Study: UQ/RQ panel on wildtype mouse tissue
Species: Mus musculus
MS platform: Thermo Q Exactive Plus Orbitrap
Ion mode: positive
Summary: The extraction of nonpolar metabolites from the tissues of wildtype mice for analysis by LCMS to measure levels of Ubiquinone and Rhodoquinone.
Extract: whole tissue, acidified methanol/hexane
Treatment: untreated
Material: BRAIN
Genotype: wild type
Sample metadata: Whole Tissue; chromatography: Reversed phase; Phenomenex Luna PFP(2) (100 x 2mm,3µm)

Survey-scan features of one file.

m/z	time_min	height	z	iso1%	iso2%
741.506	2.31	3.5e4	-	-	-
928.775	2.31	3.9e4	-	-	-
876.534	2.31	3.0e4	-	-	-
776.322	2.31	2.5e4	-	-	-
829.500	2.31	3.0e4	-	-	-
854.567	2.31	2.8e4	-	-	-
773.941	2.31	2.5e4	-	-	-
882.515	2.32	3.7e4	-	-	-
763.593	2.32	2.4e4	-	-	-
808.600	2.32	5.2e4	-	-	-
832.502	2.32	2.6e4	-	-	-
772.531	2.32	7.2e4	-	-	-
829.478	2.32	2.9e4	-	-	-
878.553	2.32	2.8e4	-	-	-
876.545	2.32	2.5e4	-	-	-
778.279	2.32	2.4e4	-	-	-
728.769	2.32	5.7e4	-	-	-
818.565	2.33	3.9e4	-	-	-
856.502	2.33	2.4e4	-	-	-
841.545	2.33	2.2e4	-	-	-
747.581	2.33	5.6e4	-	-	-
721.580	2.33	2.3e4	-	-	-
773.522	2.34	3.2e4	-	-	-
910.562	2.34	3.2e4	-	-	-
878.566	2.34	2.6e4	-	-	-
706.558	2.34	3.8e4	-	-	-
805.577	2.34	3.1e4	-	-	-
714.544	2.34	3.1e4	1	50	55
741.513	2.35	3.3e4	-	-	-
838.515	2.35	2.9e4	-	-	-
809.587	2.35	2.4e4	-	-	-
763.610	2.35	2.9e4	-	-	-
747.575	2.35	5.8e4	-	-	-
876.543	2.35	2.5e4	-	-	-
811.611	2.36	4.4e4	-	-	-
928.754	2.36	3.3e4	-	-	-
803.576	2.36	2.3e4	-	-	-
808.575	2.36	5.3e4	-	-	-
882.520	2.37	3.8e4	-	-	-
902.572	2.37	2.4e4	-	-	-
928.775	2.37	3.5e4	-	-	-
858.503	2.37	2.5e4	-	-	-
763.607	2.37	3.4e4	-	-	-
740.511	2.38	7.9e4	1	45	-
876.524	2.38	2.4e4	-	-	-
854.565	2.38	2.4e4	-	-	-
864.525	2.38	2.3e4	-	-	-
811.622	2.38	4.1e4	-	-	-
784.580	2.38	3.5e4	-	-	-
773.517	2.39	3.6e4	-	-	-
805.566	2.39	2.6e4	-	-	-
811.612	2.39	3.0e4	-	-	-
783.573	2.39	2.2e4	-	-	-
835.507	2.40	5.4e4	-	-	-
818.565	2.40	3.0e4	-	-	-
808.600	2.40	6.0e4	-	-	-
741.523	2.40	2.9e4	-	-	-
742.535	2.41	3.2e4	-	-	-
776.856	2.41	2.9e4	-	-	-
729.292	2.42	3.5e4	-	-	-
844.533	2.42	2.7e4	-	-	-
809.591	2.42	2.6e4	-	-	-
910.559	2.42	3.9e4	-	-	-
773.523	2.42	4.1e4	-	-	-
805.587	2.42	2.9e4	-	-	-
900.550	2.43	2.4e4	-	-	-
784.602	2.43	4.8e4	-	-	-
763.595	2.43	2.9e4	-	-	-
876.544	2.43	3.3e4	-	-	-
928.756	2.43	3.2e4	-	-	-
821.611	2.43	3.0e4	-	-	-
835.513	2.44	5.4e4	-	-	-
852.498	2.44	3.3e4	-	-	-
844.521	2.44	3.1e4	-	-	-
878.553	2.44	2.8e4	-	-	-
740.517	2.44	8.0e4	1	43	-
808.576	2.44	4.7e4	-	-	-
911.560	2.44	4.4e4	-	-	-
765.527	2.44	3.0e4	-	-	-
729.778	2.44	2.4e4	-	-	-
838.508	2.45	2.9e4	-	-	-
763.611	2.45	3.2e4	-	-	-
708.513	2.45	2.8e4	-	-	-
858.504	2.45	2.6e4	-	-	-
741.518	2.46	3.8e4	-	-	-
742.535	2.46	3.0e4	-	-	-
928.776	2.46	3.4e4	-	-	-
829.495	2.46	2.8e4	-	-	-
808.598	2.48	6.0e4	-	-	-
818.565	2.48	3.7e4	1	53	-
786.490	2.48	2.9e4	-	-	-
854.566	2.48	2.3e4	-	-	-
835.511	2.48	5.5e4	-	-	-
805.568	2.48	3.3e4	-	-	-
856.501	2.48	2.6e4	-	-	-
876.536	2.48	2.3e4	-	-	-
702.288	2.49	3.8e4	-	-	-
832.557	2.49	2.5e4	-	-	-
805.585	2.49	3.2e4	-	-	-
721.574	2.49	2.2e4	-	-	-
728.346	2.49	5.1e4	-	-	-
729.292	2.49	4.1e4	-	-	-
829.481	2.50	3.2e4	-	-	-
763.599	2.50	2.8e4	-	-	-
728.288	2.50	7.4e4	-	-	-
835.505	2.50	5.6e4	-	-	-
740.510	2.51	7.5e4	-	-	-
805.575	2.51	3.2e4	-	-	-
850.481	2.51	2.4e4	1	61	-
828.475	2.51	5.5e4	-	-	-
854.584	2.51	2.7e4	-	-	-
856.510	2.51	2.3e4	-	-	-
844.532	2.52	3.1e4	-	-	-
822.516	2.52	2.5e4	-	-	-
820.630	2.53	5.0e4	-	-	-
742.528	2.53	2.6e4	-	-	-
805.569	2.53	2.3e4	-	-	-
728.769	2.53	6.0e4	-	-	-
928.777	2.53	3.3e4	-	-	-
856.497	2.53	2.3e4	-	-	-
765.524	2.53	2.8e4	-	-	-
878.581	2.54	2.5e4	-	-	-
835.509	2.54	5.3e4	-	-	-
910.552	2.54	3.3e4	-	-	-
803.574	2.54	2.7e4	-	-	-
876.551	2.54	2.9e4	-	-	-
861.529	2.55	2.5e4	-	-	-
742.541	2.55	3.0e4	-	-	-
818.567	2.56	3.4e4	-	-	-
910.563	2.56	3.6e4	-	-	-
811.532	2.56	2.4e4	-	-	-
803.583	2.56	3.0e4	-	-	-
729.293	2.57	3.8e4	-	-	-
832.501	2.57	2.4e4	-	-	-
801.688	2.57	3.5e4	-	-	-
852.500	2.57	2.9e4	-	-	-
829.482	2.57	2.9e4	-	-	-
882.507	2.58	3.3e4	-	-	-
729.354	2.58	2.9e4	-	-	-
838.514	2.58	2.6e4	-	-	-
868.502	2.58	2.2e4	-	-	-
832.580	2.59	2.6e4	-	-	-
784.579	2.60	3.5e4	-	-	-
878.561	2.60	2.3e4	-	-	-
821.631	2.60	3.5e4	-	-	-
910.556	2.60	3.2e4	-	-	-
854.565	2.60	2.4e4	-	-	-
729.292	2.61	3.9e4	-	-	-
928.775	2.61	3.8e4	-	-	-
763.609	2.61	3.7e4	-	-	-
850.479	2.61	2.3e4	-	-	-
801.697	2.62	3.7e4	-	-	-
702.742	2.62	3.2e4	-	-	-
728.770	2.62	6.0e4	-	-	-
773.520	2.62	4.7e4	-	-	-
809.607	2.62	3.2e4	-	-	-
721.582	2.62	2.3e4	-	-	-
811.622	2.62	5.0e4	-	-	-
838.532	2.62	2.5e4	-	-	-
803.574	2.62	2.4e4	-	-	-
820.601	2.63	5.2e4	-	-	-
808.597	2.63	7.8e4	-	-	-
747.587	2.63	4.2e4	-	-	-
818.581	2.64	3.8e4	-	-	-
702.288	2.64	3.4e4	-	-	-
858.495	2.64	2.3e4	-	-	-
728.346	2.64	5.5e4	-	-	-
844.523	2.64	2.9e4	-	-	-
878.553	2.64	2.5e4	-	-	-
841.549	2.64	2.8e4	-	-	-
822.527	2.65	2.7e4	-	-	-
834.529	2.65	9.4e4	-	-	-
741.510	2.65	3.2e4	-	-	-
729.778	2.65	2.9e4	-	-	-
797.556	2.66	2.5e4	-	-	-
805.588	2.66	3.2e4	-	-	-
829.499	2.66	2.9e4	-	-	-
742.536	2.66	2.8e4	-	-	-
876.543	2.67	3.2e4	-	-	-
818.565	2.67	3.0e4	-	-	-
838.513	2.67	2.6e4	-	-	-
733.604	2.67	9.5e4	-	-	-
765.526	2.67	2.9e4	-	-	-
821.629	2.67	2.9e4	-	-	-
882.515	2.68	3.6e4	-	-	-
741.505	2.68	3.3e4	-	-	-
910.560	2.69	3.2e4	-	-	-
829.477	2.69	3.1e4	-	-	-
829.495	2.69	2.6e4	-	-	-
822.523	2.70	2.8e4	-	-	-
764.521	2.70	5.3e4	-	-	-
878.551	2.70	2.5e4	-	-	-
747.574	2.71	4.0e4	-	-	-
844.531	2.71	3.9e4	-	-	-
876.544	2.71	2.8e4	-	-	-
821.603	2.71	2.7e4	-	-	-
740.510	2.71	6.7e4	-	-	-
702.287	2.71	3.3e4	-	-	-
832.502	2.71	2.7e4	-	-	-
729.292	2.71	3.9e4	-	-	-
928.751	2.71	2.9e4	-	-	-
838.536	2.71	2.4e4	-	-	-
811.625	2.72	2.8e4	-	-	-
818.560	2.72	2.9e4	-	-	-
700.529	2.72	2.3e4	-	-	-
747.587	2.72	3.5e4	-	-	-
723.470	2.72	2.4e4	-	-	-
837.524	2.73	4.1e4	-	-	-
858.508	2.73	2.7e4	-	-	-
837.528	2.73	5.0e4	-	-	-
741.520	2.73	2.7e4	-	-	-
821.628	2.74	3.1e4	-	-	-
810.526	2.74	3.7e4	-	-	-
841.543	2.74	2.4e4	-	-	-
729.778	2.74	2.7e4	-	-	-
784.582	2.75	3.1e4	-	-	-
838.533	2.75	2.5e4	-	-	-
852.502	2.76	2.8e4	-	-	-
928.776	2.77	3.1e4	-	-	-
805.576	2.77	2.4e4	-	-	-
747.577	2.77	4.7e4	-	-	-
797.567	2.78	2.7e4	-	-	-
763.610	2.78	3.1e4	-	-	-
721.595	2.78	2.4e4	-	-	-
803.579	2.78	2.3e4	-	-	-
772.530	2.79	9.1e4	-	-	-
882.508	2.79	3.6e4	-	-	-
740.511	2.79	6.8e4	-	-	-
821.602	2.79	2.4e4	-	-	-
822.525	2.80	2.5e4	-	-	-
910.554	2.80	3.3e4	-	-	-
820.593	2.80	4.5e4	-	-	-
747.589	2.81	3.6e4	-	-	-
829.501	2.81	2.7e4	-	-	-
733.602	2.81	8.9e4	-	-	-
928.759	2.81	2.6e4	-	-	-
801.701	2.82	3.3e4	1	38	-
784.580	2.82	3.6e4	-	-	-
740.508	2.82	6.1e4	-	-	-
820.619	2.82	5.5e4	-	-	-
728.346	2.83	6.0e4	-	-	-
809.606	2.83	2.4e4	-	-	-
818.565	2.84	3.1e4	-	-	-
747.597	2.84	3.8e4	-	-	-
878.551	2.84	2.3e4	-	-	-
797.578	2.85	2.9e4	-	-	-
861.531	2.85	2.2e4	-	-	-
811.623	2.85	3.5e4	-	-	-
821.627	2.85	3.3e4	-	-	-
838.511	2.85	3.0e4	-	-	-
809.589	2.85	2.5e4	-	-	-
856.566	2.85	2.3e4	-	-	-
852.507	2.86	2.4e4	-	-	-
841.554	2.86	2.7e4	-	-	-
740.517	2.87	6.1e4	1	47	-
784.603	2.87	3.7e4	1	31	-
805.592	2.87	3.3e4	-	-	-
876.549	2.87	2.6e4	-	-	-
835.509	2.88	5.9e4	-	-	-
797.585	2.88	2.6e4	-	-	-
882.512	2.88	3.4e4	-	-	-
733.623	2.88	9.2e4	-	-	-
809.604	2.89	2.5e4	-	-	-
822.524	2.90	2.3e4	-	-	-
831.587	2.90	3.9e4	-	-	-
763.603	2.90	3.3e4	-	-	-
784.581	2.91	3.2e4	-	-	-
811.609	2.91	2.7e4	-	-	-
928.754	2.91	3.3e4	-	-	-
832.507	2.92	2.3e4	-	-	-
818.566	2.92	3.1e4	-	-	-
820.594	2.93	4.4e4	-	-	-
747.586	2.93	3.2e4	-	-	-
838.516	2.93	3.1e4	-	-	-
876.554	2.93	3.0e4	-	-	-
907.598	2.93	2.2e4	-	-	-
835.514	2.94	6.2e4	-	-	-
882.504	2.94	3.5e4	-	-	-
797.575	2.94	2.7e4	-	-	-
857.508	2.94	2.4e4	-	-	-
837.526	2.95	4.1e4	-	-	-
844.531	2.95	3.1e4	-	-	-
741.529	2.95	2.2e4	-	-	-
728.347	2.95	5.8e4	-	-	-
841.555	2.96	2.7e4	-	-	-
733.602	2.96	8.5e4	-	-	-
820.617	2.96	5.5e4	1	50	-
928.777	2.96	2.9e4	-	-	-
820.593	2.96	4.5e4	1	57	-
784.605	2.96	3.1e4	-	-	-
829.477	2.97	3.0e4	-	-	-
729.778	2.98	2.9e4	-	-	-
801.687	2.98	2.8e4	1	39	-
733.622	2.99	8.4e4	-	-	-
740.508	2.99	6.3e4	-	-	-
728.769	2.99	5.6e4	-	-	-
910.558	2.99	3.2e4	-	-	-
832.501	2.99	2.8e4	-	-	-
702.741	2.99	2.7e4	-	-	-
630.553	2.99	3.7e4	-	-	-
841.547	2.99	2.5e4	-	-	-
742.534	2.99	3.0e4	-	-	-
702.288	2.99	2.8e4	-	-	-
741.502	3.00	2.4e4	-	-	-
818.563	3.02	3.2e4	-	-	-
831.585	3.03	3.6e4	-	-	-
729.354	3.03	3.0e4	-	-	-
928.751	3.03	2.8e4	-	-	-
820.592	3.04	4.6e4	-	-	-
741.513	3.04	3.1e4	-	-	-
747.579	3.06	3.4e4	-	-	-
821.622	3.09	2.9e4	-	-	-
883.531	3.11	3.1e4	-	-	-
702.800	3.11	2.8e4	-	-	-
841.552	3.11	2.7e4	-	-	-
803.583	3.11	2.4e4	-	-	-
828.497	3.12	3.7e4	-	-	-
876.551	3.13	3.1e4	-	-	-
858.497	3.17	2.3e4	-	-	-
733.622	3.19	8.6e4	-	-	-
741.515	3.19	2.9e4	-	-	-
838.530	3.20	3.9e4	-	-	-
910.559	3.20	3.0e4	-	-	-
820.595	3.21	5.0e4	-	-	-
841.553	3.22	2.6e4	-	-	-
702.742	3.22	2.3e4	-	-	-
810.619	3.23	5.1e4	-	-	-
784.584	3.23	2.8e4	-	-	-
928.777	3.26	3.0e4	-	-	-
820.616	3.27	5.4e4	-	-	-
810.596	3.29	4.2e4	1	44	-
831.565	3.29	2.6e4	-	-	-
881.504	3.31	4.8e4	-	-	-
747.601	3.33	2.6e4	-	-	-
928.754	3.33	2.4e4	-	-	-
821.617	3.34	2.9e4	-	-	-
809.599	3.38	2.9e4	-	-	-
829.504	3.38	2.5e4	-	-	-
765.532	3.40	2.4e4	-	-	-
810.525	3.43	6.1e4	-	-	-
763.609	3.48	3.1e4	-	-	-
764.549	3.50	7.4e4	-	-	-
765.562	3.50	3.9e4	-	-	-
910.554	3.51	2.8e4	-	-	-
742.586	3.52	8.1e4	1	55	-
821.606	3.57	2.6e4	-	-	-
764.537	3.58	5.0e4	-	-	-
757.580	3.59	3.1e4	-	-	-
811.529	3.60	3.1e4	-	-	-
702.288	3.60	2.2e4	-	-	-
928.754	3.63	2.7e4	-	-	-
728.347	3.65	4.3e4	-	-	-
786.490	3.66	3.5e4	-	-	-
818.562	3.67	2.9e4	-	-	-
700.575	3.71	6.8e4	1	52	-
682.565	3.71	2.8e4	1	44	-
722.557	3.73	4.3e4	1	41	-
890.665	3.74	9.7e4	1	54	22
758.225	3.74	2.8e4	-	-	-
737.495	3.76	2.5e4	-	-	-
883.534	3.82	2.8e4	-	-	-
881.507	3.83	5.0e4	-	-	-
736.479	3.83	4.7e4	-	-	-
882.523	3.83	2.8e4	-	-	-
886.555	3.84	4.9e4	-	-	-
772.553	3.85	9.1e4	-	-	-
729.354	3.85	2.7e4	-	-	-
700.562	3.86	3.2e4	-	-	-
741.520	3.86	2.3e4	-	-	-
876.555	3.87	3.3e4	-	-	-
736.486	3.87	2.8e4	-	-	-
729.831	3.88	3.8e4	-	-	-
728.770	3.89	6.2e4	-	-	-
741.534	3.89	3.0e4	-	-	-
802.562	3.90	4.9e4	-	-	-
801.538	3.90	4.0e4	-	-	-
852.542	3.90	2.5e4	-	-	-
844.524	3.91	8.9e4	1	54	-
625.516	3.91	6.0e4	1	50	-
708.508	3.91	3.3e4	-	-	-
652.538	3.92	9.4e4	-	-	-
878.573	3.92	4.7e4	1	44	-
613.555	3.92	4.6e4	-	-	-
912.572	3.92	2.3e4	-	-	-
856.590	3.93	8.5e4	-	-	-
728.831	3.93	8.1e4	-	-	-
880.498	3.93	7.6e4	1	65	-
860.504	3.93	3.9e4	-	-	-
656.567	3.93	3.8e4	-	-	-
712.492	3.93	3.0e4	-	-	-
600.488	3.93	2.6e4	-	-	-
728.288	3.94	7.8e4	-	-	-
900.552	3.94	3.1e4	-	-	-
902.570	3.94	3.0e4	-	-	-
859.521	3.95	9.7e4	-	-	-
701.558	3.95	3.3e4	-	-	-
801.698	3.96	8.5e4	-	-	-
749.537	3.96	5.7e4	-	-	-
623.501	3.96	3.6e4	-	-	-
909.548	3.96	2.8e4	-	-	-
